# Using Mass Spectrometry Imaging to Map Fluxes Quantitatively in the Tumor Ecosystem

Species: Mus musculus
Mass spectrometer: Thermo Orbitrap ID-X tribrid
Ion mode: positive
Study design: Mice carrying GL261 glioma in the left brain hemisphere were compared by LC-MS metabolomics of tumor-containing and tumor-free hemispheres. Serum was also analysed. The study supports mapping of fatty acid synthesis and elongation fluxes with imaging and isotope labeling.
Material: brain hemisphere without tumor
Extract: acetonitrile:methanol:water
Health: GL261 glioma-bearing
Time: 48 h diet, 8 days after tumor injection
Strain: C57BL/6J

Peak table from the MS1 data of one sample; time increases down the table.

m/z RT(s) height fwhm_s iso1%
115.069 750 1.6e3 41 -
213.098 752 3.9e4 63 10
145.134 752 1.4e4 53 -
145.986 752 8.2e3 12 -
131.118 752 8.0e3 41 -
72.081 752 5.6e3 31 -
99.055 752 5.2e3 12 -
130.966 752 5.0e3 47 -
116.143 752 4.3e3 16 -
258.978 752 4.0e3 59 -
236.149 752 3.1e3 84 -
98.060 752 2.9e3 118 -
456.909 752 2.2e3 33 -
435.930 752 2.1e3 22 -
396.878 752 1.8e3 33 -
141.066 752 1.7e3 25 -
194.085 754 4.4e4 72 -
141.051 754 8.1e3 22 -
191.091 754 7.4e3 22 -
83.060 754 6.3e3 27 -
93.045 754 3.9e3 8 -
155.070 754 3.5e3 55 -
99.066 754 2.7e3 41 -
261.949 754 2.5e3 18 -
106.086 754 1.9e3 63 -
186.112 754 1.9e3 23 -
240.142 756 5.6e3 47 -
173.081 756 5.0e3 29 -
116.002 756 4.7e3 12 -
123.080 756 4.1e3 12 -
154.061 756 3.2e3 131 -
186.076 756 2.5e3 29 -
75.055 756 2.0e3 31 -
171.110 758 9.0e3 53 -
194.082 758 6.9e3 47 -
239.135 758 5.2e3 49 -
95.060 758 4.7e3 23 -
214.087 758 3.4e3 43 -
169.086 758 3.2e3 27 -
105.070 758 2.9e3 111 -
